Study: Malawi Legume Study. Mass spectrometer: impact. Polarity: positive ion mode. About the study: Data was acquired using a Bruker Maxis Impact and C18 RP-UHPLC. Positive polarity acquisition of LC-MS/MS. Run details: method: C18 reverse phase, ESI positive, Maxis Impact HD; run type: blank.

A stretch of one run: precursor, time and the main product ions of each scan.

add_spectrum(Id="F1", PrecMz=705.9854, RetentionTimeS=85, peaks=[(82.943, 70), (103.007, 70), (115.007, 81), (121.047, 70), (228.980, 89), (239.049, 75), (246.929, 70), (398.041, 72), (454.192, 153), (530.087, 75), (641.023, 115), (644.008, 999), (645.017, 142), (705.981, 610)])

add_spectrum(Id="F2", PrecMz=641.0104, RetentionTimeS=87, peaks=[(212.918, 93), (227.954, 90), (285.072, 137), (310.012, 120), (329.954, 90), (397.871, 100), (435.980, 90), (543.177, 143), (560.897, 107), (562.452, 103), (582.028, 97), (602.020, 423), (603.028, 253), (641.004, 999)])

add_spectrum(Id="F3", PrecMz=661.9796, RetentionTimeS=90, peaks=[(125.992, 104), (246.924, 122), (247.934, 116), (309.968, 107), (331.953, 129), (353.336, 113), (445.675, 104), (475.993, 122), (477.976, 145), (518.862, 132), (540.001, 198), (622.025, 999), (623.019, 104), (659.980, 292)])

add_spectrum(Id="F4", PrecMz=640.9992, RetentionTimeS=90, peaks=[(287.936, 308), (371.969, 204), (415.977, 228), (426.907, 204), (479.990, 358), (520.004, 265), (538.011, 333), (540.982, 197), (582.018, 284), (597.948, 240), (602.020, 999), (637.975, 327), (638.304, 204), (640.997, 938)])

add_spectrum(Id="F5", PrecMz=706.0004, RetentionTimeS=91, peaks=[(226.911, 103), (228.934, 81), (331.992, 118), (419.013, 112), (518.009, 128), (551.536, 93), (582.008, 103), (602.025, 209), (622.020, 180), (641.004, 100), (644.009, 999), (645.008, 174), (657.951, 100), (685.968, 109)])

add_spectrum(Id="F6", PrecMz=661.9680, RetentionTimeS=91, peaks=[(127.988, 77), (238.936, 93), (274.934, 93), (290.923, 77), (307.864, 80), (311.953, 85), (331.955, 146), (356.874, 83), (455.978, 91), (475.997, 136), (540.005, 146), (602.008, 120), (622.024, 999), (659.980, 458)])

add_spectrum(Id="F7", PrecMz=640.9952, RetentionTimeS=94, peaks=[(149.061, 96), (228.977, 90), (272.004, 104), (293.001, 84), (352.930, 93), (393.981, 119), (479.978, 87), (539.993, 142), (549.702, 90), (562.001, 93), (601.951, 142), (602.031, 481), (603.024, 145), (641.004, 999)])

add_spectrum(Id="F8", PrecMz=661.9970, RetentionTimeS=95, peaks=[(241.085, 60), (245.946, 60), (352.946, 119), (364.954, 62), (373.965, 97), (395.968, 62), (453.991, 58), (539.989, 76), (553.235, 103), (564.864, 58), (622.032, 999), (623.032, 146), (659.988, 272), (661.988, 95)])

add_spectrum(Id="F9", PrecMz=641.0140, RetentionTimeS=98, peaks=[(160.013, 199), (182.974, 177), (245.975, 150), (273.994, 166), (311.947, 166), (347.007, 166), (353.961, 177), (373.880, 188), (520.002, 172), (562.000, 172), (562.030, 177), (582.007, 172), (602.022, 999), (641.005, 719)])

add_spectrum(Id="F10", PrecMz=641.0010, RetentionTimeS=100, peaks=[(292.966, 102), (293.934, 120), (347.253, 95), (352.836, 98), (389.984, 102), (393.970, 117), (404.010, 124), (446.885, 98), (487.538, 120), (516.955, 117), (601.981, 142), (602.024, 478), (637.956, 102), (641.003, 999)])

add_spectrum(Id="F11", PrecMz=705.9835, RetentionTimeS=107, peaks=[(86.095, 112), (145.022, 88), (207.025, 88), (342.953, 109), (456.907, 85), (553.988, 85), (557.977, 109), (583.039, 94), (602.024, 200), (622.029, 281), (643.916, 127), (644.006, 999), (645.016, 279), (705.982, 675)])

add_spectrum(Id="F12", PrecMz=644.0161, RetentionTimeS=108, peaks=[(195.021, 14), (323.910, 13), (331.947, 16), (337.107, 15), (408.886, 11), (417.911, 12), (450.946, 12), (524.672, 17), (582.017, 18), (602.024, 44), (622.035, 14), (641.007, 100), (641.503, 42), (644.009, 999)])

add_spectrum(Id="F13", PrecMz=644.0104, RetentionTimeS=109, peaks=[(243.934, 20), (246.922, 16), (311.949, 23), (413.944, 16), (439.457, 24), (457.127, 18), (479.001, 27), (518.003, 40), (522.970, 20), (600.828, 25), (602.019, 106), (641.003, 89), (641.506, 43), (644.011, 999)])

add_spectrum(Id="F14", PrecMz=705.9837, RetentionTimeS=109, peaks=[(233.995, 104), (401.888, 66), (442.293, 92), (518.003, 85), (566.687, 73), (582.007, 66), (597.028, 68), (602.013, 99), (622.011, 97), (622.042, 175), (637.886, 66), (644.010, 999), (645.014, 182), (705.981, 399)])

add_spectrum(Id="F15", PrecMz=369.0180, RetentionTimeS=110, peaks=[(163.143, 523), (194.923, 539), (221.222, 476), (317.978, 428), (327.079, 444), (329.822, 571), (329.895, 809), (339.231, 444), (339.750, 634), (349.004, 555), (349.996, 634), (352.202, 777), (358.005, 999), (361.878, 460)])

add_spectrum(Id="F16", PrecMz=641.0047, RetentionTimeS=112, peaks=[(193.049, 107), (244.926, 160), (247.935, 104), (304.088, 88), (337.971, 88), (459.833, 98), (468.975, 91), (537.246, 94), (540.974, 88), (542.620, 130), (581.949, 91), (602.037, 491), (603.651, 94), (641.010, 999)])

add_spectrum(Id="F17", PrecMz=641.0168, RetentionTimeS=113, peaks=[(224.888, 201), (248.978, 201), (271.933, 209), (286.864, 325), (306.762, 217), (331.952, 209), (374.949, 279), (476.981, 217), (489.463, 201), (540.011, 441), (570.824, 279), (582.013, 287), (602.024, 999), (621.981, 287)])

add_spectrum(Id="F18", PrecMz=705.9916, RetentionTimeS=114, peaks=[(349.834, 68), (483.363, 73), (544.910, 75), (570.871, 70), (601.904, 141), (602.017, 66), (609.997, 75), (622.025, 220), (622.093, 73), (623.452, 81), (643.677, 117), (644.010, 999), (645.011, 124), (705.985, 384)])

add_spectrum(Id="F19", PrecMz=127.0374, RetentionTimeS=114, peaks=[(81.033, 51), (82.068, 116), (84.047, 67), (84.958, 611), (102.940, 85), (108.044, 149), (109.031, 98), (127.039, 999)])

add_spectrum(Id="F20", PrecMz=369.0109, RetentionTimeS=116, peaks=[(115.051, 615), (117.095, 743), (120.995, 717), (197.939, 717), (243.944, 615), (247.934, 999), (248.942, 589), (291.944, 666), (301.014, 666), (308.683, 615), (315.172, 717), (334.936, 640), (357.997, 615), (367.160, 640)])

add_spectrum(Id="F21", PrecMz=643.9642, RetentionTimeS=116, peaks=[(221.916, 198), (226.924, 291), (267.000, 198), (347.980, 278), (358.098, 238), (475.010, 225), (492.959, 251), (509.833, 198), (562.000, 271), (582.016, 430), (602.026, 999), (603.033, 271), (640.996, 866), (641.491, 291)])

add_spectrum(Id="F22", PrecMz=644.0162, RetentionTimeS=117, peaks=[(231.022, 24), (443.452, 24), (497.995, 25), (502.947, 25), (527.522, 24), (540.024, 45), (569.050, 24), (582.016, 26), (602.020, 158), (604.023, 31), (641.001, 158), (641.490, 57), (642.005, 23), (644.009, 999)])

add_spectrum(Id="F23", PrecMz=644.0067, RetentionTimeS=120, peaks=[(248.979, 12), (254.926, 12), (271.027, 15), (291.823, 16), (309.946, 11), (404.018, 11), (466.974, 15), (564.636, 13), (602.026, 40), (603.040, 17), (641.003, 101), (641.128, 15), (641.509, 55), (644.010, 999)])

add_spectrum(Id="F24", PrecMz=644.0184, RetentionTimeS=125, peaks=[(266.947, 24), (307.983, 20), (353.952, 20), (380.854, 22), (429.920, 23), (448.375, 22), (517.999, 27), (539.995, 20), (597.961, 22), (602.028, 70), (631.487, 20), (641.001, 111), (641.505, 44), (644.012, 999)])

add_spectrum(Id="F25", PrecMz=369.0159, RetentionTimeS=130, peaks=[(101.000, 375), (175.150, 472), (201.978, 430), (247.932, 736), (248.977, 472), (274.928, 389), (287.945, 500), (311.940, 416), (313.944, 666), (317.166, 402), (339.231, 513), (348.992, 375), (351.424, 458), (358.009, 999)])

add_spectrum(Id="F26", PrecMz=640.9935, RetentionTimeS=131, peaks=[(198.966, 153), (267.934, 140), (278.971, 123), (329.986, 140), (351.191, 145), (453.993, 162), (455.990, 234), (521.495, 136), (531.359, 187), (562.009, 310), (582.022, 259), (602.019, 999), (603.022, 170), (619.890, 132)])

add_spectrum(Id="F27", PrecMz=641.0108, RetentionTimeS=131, peaks=[(263.952, 91), (266.928, 88), (268.924, 82), (272.071, 94), (431.207, 91), (518.006, 103), (540.005, 197), (561.996, 88), (582.005, 97), (602.019, 735), (603.012, 94), (615.882, 131), (622.025, 128), (641.001, 999)])

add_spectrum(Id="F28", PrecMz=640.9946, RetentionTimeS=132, peaks=[(226.978, 114), (246.921, 150), (269.937, 159), (393.964, 156), (415.976, 127), (441.468, 104), (496.053, 101), (502.550, 140), (518.010, 166), (538.007, 120), (562.014, 124), (582.012, 150), (602.026, 999), (622.030, 225)])

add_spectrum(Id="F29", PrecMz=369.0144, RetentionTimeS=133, peaks=[(111.044, 720), (149.010, 581), (177.023, 627), (250.931, 627), (250.976, 697), (284.025, 767), (317.000, 720), (327.088, 604), (330.009, 720), (338.937, 767), (339.002, 743), (344.381, 651), (357.994, 604), (367.162, 999)])

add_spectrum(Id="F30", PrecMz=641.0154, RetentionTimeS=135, peaks=[(244.928, 174), (331.952, 179), (351.964, 184), (357.998, 154), (385.927, 174), (419.942, 164), (445.474, 154), (460.955, 174), (542.964, 266), (562.016, 333), (599.367, 148), (602.018, 999), (609.422, 148), (631.415, 179)])

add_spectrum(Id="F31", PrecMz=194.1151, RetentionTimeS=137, peaks=[(89.059, 242), (99.988, 202), (135.044, 999), (136.047, 262), (151.028, 182), (152.948, 303), (170.974, 212), (176.074, 393), (183.038, 262), (190.963, 192)])

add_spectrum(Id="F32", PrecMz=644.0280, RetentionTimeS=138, peaks=[(183.013, 75), (311.942, 90), (375.912, 65), (398.012, 65), (406.013, 67), (518.002, 84), (601.964, 71), (602.032, 466), (603.021, 100), (637.978, 77), (641.001, 999), (641.505, 456), (642.011, 111), (642.056, 67)])

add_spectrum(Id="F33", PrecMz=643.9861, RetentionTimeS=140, peaks=[(194.919, 103), (199.057, 128), (225.932, 103), (233.072, 103), (245.939, 181), (351.960, 103), (541.994, 263), (557.155, 107), (582.032, 117), (583.171, 114), (602.024, 650), (622.014, 124), (641.007, 999), (641.504, 121)])

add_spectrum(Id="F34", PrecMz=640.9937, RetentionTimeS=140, peaks=[(247.939, 135), (304.994, 115), (317.980, 131), (320.262, 108), (331.960, 146), (376.966, 111), (402.073, 146), (410.141, 115), (542.010, 135), (562.011, 238), (582.022, 292), (601.968, 115), (602.015, 522), (641.000, 999)])

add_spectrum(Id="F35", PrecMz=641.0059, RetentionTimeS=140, peaks=[(248.990, 118), (322.011, 122), (335.935, 122), (411.997, 133), (457.006, 118), (518.007, 214), (538.013, 144), (544.649, 122), (562.011, 111), (566.394, 133), (582.024, 162), (602.020, 781), (603.018, 166), (641.006, 999)])

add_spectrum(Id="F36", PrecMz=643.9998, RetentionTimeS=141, peaks=[(212.922, 156), (265.952, 131), (281.951, 119), (303.006, 274), (373.957, 147), (374.977, 111), (375.932, 119), (434.942, 176), (538.017, 172), (566.990, 147), (602.025, 745), (605.504, 131), (641.006, 999), (641.497, 274)])

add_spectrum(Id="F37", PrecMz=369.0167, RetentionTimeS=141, peaks=[(86.093, 535), (101.027, 660), (228.961, 518), (238.931, 571), (245.942, 642), (246.919, 999), (247.933, 606), (324.684, 571), (326.979, 714), (339.224, 660), (349.005, 642), (359.014, 553), (359.991, 642), (369.022, 928)])

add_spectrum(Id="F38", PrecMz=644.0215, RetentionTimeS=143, peaks=[(209.941, 17), (232.964, 23), (242.991, 17), (515.198, 24), (518.011, 21), (562.007, 20), (567.863, 19), (602.018, 114), (603.037, 48), (604.034, 19), (641.003, 248), (641.509, 104), (642.494, 42), (644.013, 999)])

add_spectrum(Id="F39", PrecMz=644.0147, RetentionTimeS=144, peaks=[(125.990, 26), (185.950, 35), (300.924, 28), (326.864, 27), (331.951, 29), (354.985, 33), (393.977, 40), (439.932, 29), (540.809, 28), (543.007, 29), (602.027, 100), (641.010, 111), (642.015, 31), (644.007, 999)])

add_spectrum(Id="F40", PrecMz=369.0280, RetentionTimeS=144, peaks=[(143.960, 588), (147.116, 999), (170.982, 529), (175.144, 588), (208.937, 470), (247.919, 960), (263.084, 548), (290.987, 509), (308.989, 529), (318.060, 666), (327.727, 490), (340.015, 568), (348.728, 529), (353.954, 705)])

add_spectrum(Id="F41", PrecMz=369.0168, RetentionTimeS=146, peaks=[(221.917, 979), (224.899, 591), (229.939, 938), (244.931, 652), (247.926, 999), (292.917, 571), (296.934, 795), (298.001, 571), (310.938, 652), (329.739, 795), (348.749, 714), (358.016, 795), (358.203, 693), (358.419, 632)])

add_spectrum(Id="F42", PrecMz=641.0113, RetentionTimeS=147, peaks=[(125.036, 222), (193.018, 215), (250.934, 194), (267.943, 215), (274.927, 194), (287.953, 194), (344.851, 243), (348.078, 187), (384.889, 243), (601.957, 361), (602.023, 999), (613.206, 194), (622.035, 402), (637.966, 271)])

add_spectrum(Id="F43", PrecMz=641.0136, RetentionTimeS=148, peaks=[(225.087, 173), (281.334, 157), (290.010, 173), (315.992, 152), (340.938, 214), (357.054, 178), (398.899, 167), (405.093, 152), (561.968, 167), (562.006, 188), (582.034, 246), (602.020, 999), (621.771, 152), (637.979, 267)])

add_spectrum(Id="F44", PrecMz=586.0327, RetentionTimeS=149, peaks=[(193.034, 242), (264.086, 198), (266.007, 294), (350.034, 191), (392.860, 206), (393.967, 323), (411.990, 206), (433.199, 191), (463.887, 242), (497.695, 220), (501.059, 257), (557.959, 198), (558.015, 999), (562.019, 220)])

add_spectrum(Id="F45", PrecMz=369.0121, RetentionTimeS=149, peaks=[(207.963, 197), (247.929, 197), (288.985, 438), (311.949, 277), (338.014, 233), (338.696, 226), (339.007, 204), (346.062, 248), (348.006, 693), (348.712, 350), (348.963, 219), (349.006, 999), (352.095, 270), (360.017, 357)])

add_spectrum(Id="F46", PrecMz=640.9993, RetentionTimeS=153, peaks=[(267.948, 169), (274.936, 197), (300.997, 158), (315.268, 175), (403.937, 158), (455.980, 164), (476.973, 158), (484.048, 180), (522.004, 306), (562.012, 213), (582.014, 339), (586.930, 197), (602.025, 775), (641.003, 999)])

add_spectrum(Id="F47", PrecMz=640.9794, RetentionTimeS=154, peaks=[(336.906, 217), (399.120, 223), (434.000, 241), (435.984, 475), (460.497, 169), (538.007, 283), (542.036, 169), (547.369, 169), (562.011, 235), (576.918, 169), (582.010, 193), (602.021, 999), (621.965, 175), (621.998, 259)])

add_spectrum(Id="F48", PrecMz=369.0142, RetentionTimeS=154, peaks=[(120.974, 500), (135.119, 518), (194.990, 500), (247.933, 999), (270.927, 553), (279.038, 678), (296.994, 642), (331.946, 803), (334.027, 642), (338.991, 874), (339.723, 731), (340.002, 642), (347.211, 571), (349.013, 731)])

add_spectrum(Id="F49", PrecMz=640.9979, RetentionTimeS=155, peaks=[(239.024, 118), (307.990, 134), (385.974, 114), (416.972, 114), (424.493, 138), (480.001, 150), (492.113, 130), (520.013, 142), (541.985, 138), (581.513, 138), (582.026, 158), (602.021, 503), (603.022, 146), (641.007, 999)])

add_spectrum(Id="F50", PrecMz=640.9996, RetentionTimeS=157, peaks=[(284.140, 117), (373.972, 98), (455.985, 130), (460.942, 95), (482.977, 76), (519.045, 100), (540.008, 83), (582.015, 139), (602.015, 620), (603.023, 90), (622.020, 134), (637.971, 76), (638.181, 78), (641.004, 999)])

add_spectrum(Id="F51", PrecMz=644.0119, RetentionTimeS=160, peaks=[(326.954, 24), (331.955, 23), (361.057, 25), (386.017, 22), (479.095, 22), (533.054, 23), (539.990, 24), (562.674, 26), (566.887, 21), (582.028, 47), (602.024, 101), (641.005, 209), (641.509, 26), (644.010, 999)])

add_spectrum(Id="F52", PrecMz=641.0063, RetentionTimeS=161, peaks=[(191.955, 125), (226.981, 110), (237.079, 70), (285.941, 70), (494.888, 100), (497.115, 80), (499.989, 78), (572.588, 93), (575.958, 75), (582.014, 80), (602.021, 211), (622.037, 80), (633.049, 90), (641.003, 999)])

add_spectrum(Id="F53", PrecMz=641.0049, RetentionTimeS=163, peaks=[(214.958, 109), (244.920, 102), (250.969, 87), (421.131, 105), (522.003, 124), (529.032, 102), (571.836, 102), (602.023, 608), (603.027, 248), (604.034, 102), (611.611, 115), (621.844, 90), (637.271, 90), (641.007, 999)])

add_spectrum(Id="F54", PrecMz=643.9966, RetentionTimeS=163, peaks=[(147.021, 103), (231.938, 96), (240.057, 90), (290.008, 106), (342.034, 90), (520.997, 106), (540.017, 124), (581.984, 100), (602.022, 454), (603.029, 134), (641.006, 999), (641.512, 327), (641.796, 96), (642.005, 227)])

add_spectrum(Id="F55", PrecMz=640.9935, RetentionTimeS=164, peaks=[(81.043, 116), (147.014, 136), (154.935, 126), (207.010, 106), (426.901, 157), (459.898, 119), (518.006, 112), (520.002, 123), (527.507, 140), (550.502, 119), (562.004, 140), (582.022, 116), (602.018, 784), (641.002, 999)])

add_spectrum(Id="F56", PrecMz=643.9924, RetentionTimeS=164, peaks=[(230.038, 132), (304.923, 154), (367.227, 167), (373.967, 201), (478.761, 167), (501.966, 154), (541.993, 201), (542.025, 137), (582.016, 273), (602.020, 735), (617.960, 162), (624.082, 141), (641.005, 999), (641.511, 145)])

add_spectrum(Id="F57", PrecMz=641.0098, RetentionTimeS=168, peaks=[(167.953, 187), (203.079, 205), (287.949, 263), (297.025, 257), (316.936, 181), (368.709, 187), (416.888, 205), (462.520, 175), (476.931, 181), (501.992, 245), (539.613, 181), (582.013, 216), (602.020, 981), (641.003, 999)])

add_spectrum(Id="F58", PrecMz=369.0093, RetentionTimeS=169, peaks=[(109.031, 453), (147.949, 453), (178.064, 468), (197.043, 500), (241.953, 500), (245.003, 734), (245.939, 999), (267.928, 468), (276.933, 609), (312.936, 656), (329.976, 515), (337.703, 546), (358.017, 546), (358.240, 515)])

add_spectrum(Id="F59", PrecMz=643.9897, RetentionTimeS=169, peaks=[(189.102, 81), (254.939, 74), (393.024, 81), (463.869, 74), (503.015, 81), (541.965, 88), (562.524, 77), (602.032, 372), (603.015, 99), (635.587, 77), (641.004, 999), (641.470, 95), (641.505, 194), (641.535, 133)])

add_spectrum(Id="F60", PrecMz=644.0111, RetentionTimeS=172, peaks=[(307.130, 17), (327.175, 19), (437.968, 20), (438.152, 21), (438.992, 17), (541.986, 18), (572.926, 19), (585.004, 21), (602.024, 67), (603.021, 18), (640.998, 162), (641.514, 42), (642.016, 37), (644.011, 999)])

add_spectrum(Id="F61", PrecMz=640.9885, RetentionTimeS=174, peaks=[(232.990, 175), (262.118, 180), (297.990, 185), (459.979, 156), (466.200, 180), (517.997, 175), (558.030, 156), (575.258, 156), (581.985, 156), (582.017, 166), (586.417, 156), (601.979, 253), (602.021, 999), (617.971, 180)])

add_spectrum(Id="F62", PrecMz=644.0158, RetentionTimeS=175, peaks=[(289.981, 20), (293.055, 20), (322.227, 22), (349.025, 27), (414.037, 22), (511.074, 31), (602.022, 64), (603.024, 32), (617.976, 21), (622.006, 24), (640.998, 144), (641.501, 63), (642.023, 37), (644.008, 999)])

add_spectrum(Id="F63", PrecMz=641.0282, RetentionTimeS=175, peaks=[(190.974, 481), (223.152, 273), (269.938, 292), (272.934, 330), (276.699, 273), (297.015, 377), (335.880, 368), (512.491, 302), (522.007, 377), (561.996, 264), (573.158, 311), (578.956, 273), (582.018, 462), (602.028, 999)])

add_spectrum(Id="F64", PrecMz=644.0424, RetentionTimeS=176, peaks=[(262.923, 162), (329.956, 179), (376.969, 162), (380.994, 179), (397.001, 173), (445.093, 162), (499.988, 279), (525.817, 167), (602.021, 469), (633.397, 167), (641.008, 999), (641.513, 575), (641.943, 167), (642.004, 246)])

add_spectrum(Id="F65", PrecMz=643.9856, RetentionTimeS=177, peaks=[(120.978, 156), (183.015, 187), (245.927, 187), (331.951, 205), (455.992, 156), (520.217, 162), (540.018, 235), (586.609, 199), (587.565, 199), (602.023, 500), (603.040, 283), (641.008, 999), (641.209, 193), (641.496, 638)])

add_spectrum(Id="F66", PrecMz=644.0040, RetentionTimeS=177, peaks=[(173.132, 25), (242.956, 26), (307.951, 36), (422.980, 27), (489.085, 34), (518.012, 32), (538.014, 32), (550.934, 37), (602.019, 87), (602.062, 31), (622.036, 28), (641.004, 235), (641.512, 58), (644.009, 999)])

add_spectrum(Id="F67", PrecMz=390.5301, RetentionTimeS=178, peaks=[(110.069, 638), (136.059, 574), (170.965, 659), (205.019, 701), (245.980, 659), (277.814, 680), (343.007, 680), (350.967, 829), (352.037, 595), (360.020, 999), (372.982, 765), (373.076, 659), (379.009, 765), (388.944, 574)])

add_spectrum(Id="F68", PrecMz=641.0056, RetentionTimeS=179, peaks=[(265.947, 121), (331.201, 66), (340.058, 66), (371.194, 79), (444.939, 75), (488.411, 79), (542.018, 101), (589.813, 66), (601.960, 161), (602.032, 334), (603.019, 66), (622.020, 161), (637.950, 73), (641.005, 999)])

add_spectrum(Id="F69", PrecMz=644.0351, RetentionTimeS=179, peaks=[(309.958, 84), (327.985, 87), (332.943, 84), (338.116, 90), (398.896, 92), (455.989, 160), (459.997, 87), (565.436, 92), (582.024, 106), (602.020, 193), (604.040, 95), (622.010, 106), (637.988, 111), (641.004, 999)])

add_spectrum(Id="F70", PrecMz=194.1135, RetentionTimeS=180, peaks=[(89.057, 64), (116.002, 53), (127.002, 67), (133.086, 75), (134.959, 56), (135.042, 268), (136.043, 98), (159.014, 70), (164.026, 70), (177.091, 78), (179.068, 75), (180.983, 95), (190.991, 87), (194.116, 999)])

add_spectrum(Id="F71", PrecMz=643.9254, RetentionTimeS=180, peaks=[(117.158, 203), (316.907, 245), (393.981, 191), (504.339, 191), (539.999, 191), (602.031, 999), (603.033, 275), (622.041, 203), (623.962, 251), (637.972, 257), (640.702, 203), (641.009, 981), (641.111, 281), (643.933, 431)])

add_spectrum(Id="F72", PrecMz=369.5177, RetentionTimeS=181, peaks=[(161.135, 681), (177.113, 575), (186.876, 560), (229.921, 969), (247.932, 999), (253.142, 575), (265.946, 605), (275.064, 711), (290.962, 605), (297.997, 530), (345.981, 575), (348.000, 681), (349.002, 802), (358.001, 726)])

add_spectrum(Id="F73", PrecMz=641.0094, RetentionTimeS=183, peaks=[(86.097, 143), (232.931, 157), (306.965, 176), (395.141, 176), (500.025, 148), (522.997, 213), (540.000, 157), (545.460, 162), (581.999, 194), (597.880, 143), (601.976, 217), (602.022, 458), (622.024, 213), (641.003, 999)])

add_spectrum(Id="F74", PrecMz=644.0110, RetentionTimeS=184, peaks=[(336.993, 16), (376.846, 18), (454.144, 33), (456.008, 16), (549.069, 18), (569.394, 16), (602.030, 127), (622.027, 16), (641.003, 207), (641.425, 18), (641.508, 34), (641.763, 16), (642.003, 42), (644.012, 999)])

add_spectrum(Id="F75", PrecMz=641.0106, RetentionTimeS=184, peaks=[(189.054, 179), (278.057, 159), (290.007, 154), (314.304, 169), (373.957, 159), (521.991, 253), (579.387, 164), (582.028, 323), (601.065, 164), (602.020, 929), (602.077, 199), (617.958, 169), (622.017, 189), (641.007, 999)])

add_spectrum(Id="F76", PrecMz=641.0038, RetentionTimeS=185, peaks=[(288.931, 186), (305.030, 196), (332.161, 171), (349.021, 151), (415.985, 216), (429.418, 216), (456.149, 146), (495.053, 161), (533.947, 135), (576.911, 146), (602.032, 507), (603.005, 161), (633.955, 141), (641.003, 999)])

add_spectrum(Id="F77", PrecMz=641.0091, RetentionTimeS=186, peaks=[(196.881, 177), (204.013, 140), (289.995, 177), (308.082, 156), (386.895, 204), (388.109, 150), (475.005, 156), (531.460, 177), (542.005, 161), (558.939, 226), (564.934, 183), (602.021, 999), (603.032, 183), (641.006, 978)])

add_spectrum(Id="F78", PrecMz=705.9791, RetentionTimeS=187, peaks=[(211.050, 84), (226.086, 92), (318.193, 76), (373.985, 76), (419.481, 82), (474.073, 84), (591.590, 108), (622.061, 134), (622.375, 79), (623.082, 87), (643.942, 169), (644.012, 999), (645.001, 121), (647.134, 116)])

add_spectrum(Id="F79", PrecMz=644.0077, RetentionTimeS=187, peaks=[(204.980, 33), (242.930, 35), (248.906, 42), (271.941, 35), (393.809, 33), (393.962, 41), (455.985, 53), (458.117, 36), (582.002, 39), (602.024, 221), (631.496, 36), (640.999, 196), (641.983, 36), (644.006, 999)])

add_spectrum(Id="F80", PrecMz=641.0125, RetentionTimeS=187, peaks=[(255.130, 108), (268.183, 108), (274.935, 137), (288.722, 108), (331.959, 127), (373.961, 111), (375.381, 108), (457.805, 140), (542.012, 144), (561.999, 140), (582.003, 206), (591.576, 134), (602.026, 767), (641.004, 999)])

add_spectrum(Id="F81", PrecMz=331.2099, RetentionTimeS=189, peaks=[(115.038, 90), (143.042, 45), (149.059, 363), (159.002, 45), (197.104, 90), (210.899, 41), (263.079, 41), (285.002, 41), (290.897, 49), (305.879, 55), (306.898, 41), (329.158, 41), (329.193, 128), (331.210, 999)])

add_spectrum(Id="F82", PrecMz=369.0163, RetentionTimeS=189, peaks=[(151.048, 739), (174.917, 565), (191.959, 673), (215.921, 847), (247.931, 977), (257.056, 586), (291.711, 652), (293.006, 999), (312.975, 630), (338.004, 695), (338.657, 652), (349.028, 673), (350.011, 825), (367.178, 739)])

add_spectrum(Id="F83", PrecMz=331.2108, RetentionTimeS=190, peaks=[(113.076, 20), (130.157, 23), (136.064, 20), (149.059, 307), (166.983, 33), (223.121, 34), (230.008, 36), (239.233, 34), (250.004, 25), (252.078, 25), (255.067, 23), (295.186, 27), (329.184, 48), (331.209, 999)])

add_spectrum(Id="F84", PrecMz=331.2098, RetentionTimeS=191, peaks=[(81.071, 61), (135.003, 102), (149.029, 61), (149.059, 178), (190.116, 55), (202.956, 57), (216.052, 55), (239.245, 93), (263.057, 54), (265.095, 59), (309.951, 68), (310.351, 64), (329.197, 77), (331.211, 999)])

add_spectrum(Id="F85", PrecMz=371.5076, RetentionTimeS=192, peaks=[(83.050, 412), (247.932, 612), (276.961, 425), (288.989, 637), (297.992, 500), (327.993, 400), (330.033, 412), (330.060, 425), (331.018, 450), (337.127, 524), (343.002, 437), (343.105, 425), (349.998, 999), (360.013, 524)])

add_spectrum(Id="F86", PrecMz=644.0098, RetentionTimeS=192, peaks=[(248.978, 47), (312.977, 53), (335.207, 54), (355.939, 53), (369.148, 76), (443.522, 56), (559.008, 47), (562.012, 47), (602.028, 104), (617.981, 50), (640.938, 59), (641.004, 365), (641.517, 113), (644.008, 999)])

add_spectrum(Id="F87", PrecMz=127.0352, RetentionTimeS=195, peaks=[(84.045, 76), (84.938, 53), (84.959, 734), (86.094, 60), (102.958, 50), (102.972, 42), (103.091, 42), (110.059, 139), (127.037, 999)])

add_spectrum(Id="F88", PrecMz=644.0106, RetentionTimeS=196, peaks=[(232.901, 25), (246.926, 22), (264.926, 21), (334.084, 23), (339.226, 28), (393.965, 25), (435.998, 21), (535.592, 21), (602.026, 81), (605.061, 31), (641.000, 190), (641.504, 45), (642.006, 43), (644.011, 999)])

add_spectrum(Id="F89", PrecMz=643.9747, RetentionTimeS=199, peaks=[(193.969, 420), (213.041, 394), (229.122, 447), (287.945, 539), (306.006, 420), (361.902, 460), (383.912, 394), (547.509, 407), (583.583, 618), (602.027, 959), (622.029, 736), (641.001, 999), (641.451, 473), (641.501, 526)])

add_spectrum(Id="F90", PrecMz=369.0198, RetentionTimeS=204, peaks=[(247.939, 999), (254.988, 462), (273.263, 581), (289.009, 581), (305.905, 611), (322.041, 537), (323.003, 969), (327.955, 507), (328.748, 462), (348.702, 537), (355.960, 537), (360.015, 656), (367.136, 671), (367.443, 462)])

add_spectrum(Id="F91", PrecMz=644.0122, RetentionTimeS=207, peaks=[(228.911, 20), (290.040, 17), (362.973, 20), (393.935, 20), (414.427, 21), (468.122, 17), (517.088, 17), (582.008, 24), (602.023, 57), (622.020, 26), (640.994, 112), (641.472, 29), (642.001, 20), (644.012, 999)])
